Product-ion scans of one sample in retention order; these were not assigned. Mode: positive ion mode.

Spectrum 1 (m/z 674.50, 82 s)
191.041; 3433 | 203.052; 4041 | 206.893; 3020 | 216.923; 10000 | 218.920; 3674 | 226.952; 5347 | 232.898; 3445 | 254.824; 2891 | 256.821; 3376 | 402.825; 2360

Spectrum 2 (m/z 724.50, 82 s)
191.041; 2910 | 203.052; 4502 | 216.923; 10000 | 218.919; 3201 | 226.951; 5635 | 232.896; 3088 | 256.820; 2666 | 390.797; 2761 | 392.796; 3433 | 402.824; 2537

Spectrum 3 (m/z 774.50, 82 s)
203.052; 3242 | 216.922; 10000 | 226.951; 6265 | 392.797; 3191 | 752.576; 4270 | 760.603; 5190 | 762.604; 4573 | 764.598; 3677 | 770.633; 4199 | 772.628; 4329

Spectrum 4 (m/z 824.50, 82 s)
216.923; 10000 | 226.951; 6138 | 802.504; 7510 | 804.500; 6104 | 806.496; 6069 | 810.532; 8062 | 812.525; 6372 | 816.533; 7158 | 820.561; 7437 | 822.555; 7021

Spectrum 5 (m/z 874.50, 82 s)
216.923; 10000 | 226.951; 7559 | 790.474; 6665 | 794.459; 6021 | 800.498; 7207 | 802.505; 6304 | 810.530; 7593 | 812.527; 6611 | 820.548; 6299 | 854.598; 6250

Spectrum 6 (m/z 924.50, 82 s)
216.921; 8462 | 798.468; 10000 | 800.506; 9038 | 802.498; 8652 | 804.493; 8540 | 810.535; 8491 | 812.518; 9844 | 904.565; 8345 | 906.590; 9395 | 914.565; 8330

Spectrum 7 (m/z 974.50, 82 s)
216.921; 7739 | 782.439; 8345 | 790.470; 6904 | 792.460; 7329 | 952.508; 7207 | 954.533; 9893 | 956.530; 7500 | 960.523; 7324 | 962.503; 7080 | 964.559; 10000

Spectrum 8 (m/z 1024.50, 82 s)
782.440; 6880 | 1002.464; 7373 | 1004.463; 10000 | 1006.454; 9878 | 1012.496; 7090 | 1014.480; 7856 | 1016.484; 8193 | 1018.470; 6729 | 1022.490; 9976 | 1024.511; 8550

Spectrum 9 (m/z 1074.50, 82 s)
1052.406; 7783 | 1054.400; 10000 | 1056.399; 6943 | 1058.423; 6875 | 1060.410; 8271 | 1062.432; 8516 | 1064.422; 7817 | 1066.420; 6880 | 1068.407; 6851 | 1070.406; 8750

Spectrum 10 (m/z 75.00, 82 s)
53.000; 306 | 56.046; 778 | 58.065; 716 | 59.059; 10000 | 60.059; 423 | 60.083; 334 | 61.038; 2261 | 64.014; 355 | 73.071; 377

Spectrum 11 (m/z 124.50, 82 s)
58.065; 10000 | 59.072; 3040 | 60.080; 2661 | 80.948; 4844 | 82.945; 1820 | 84.045; 1109 | 90.976; 1327 | 96.078; 2917 | 104.106; 3640 | 118.087; 7505

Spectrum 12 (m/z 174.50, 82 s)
60.055; 869 | 70.065; 7441 | 80.947; 10000 | 82.945; 3745 | 90.977; 3240 | 110.071; 1523 | 116.071; 2037 | 118.086; 1398 | 130.094; 1367 | 156.043; 2355

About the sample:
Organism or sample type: Homo sapiens
MS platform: TripleTOF 5600+
Material: serum
Method: SWATH positive mode
Clinical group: NASH with hepatocellular carcinoma
Project: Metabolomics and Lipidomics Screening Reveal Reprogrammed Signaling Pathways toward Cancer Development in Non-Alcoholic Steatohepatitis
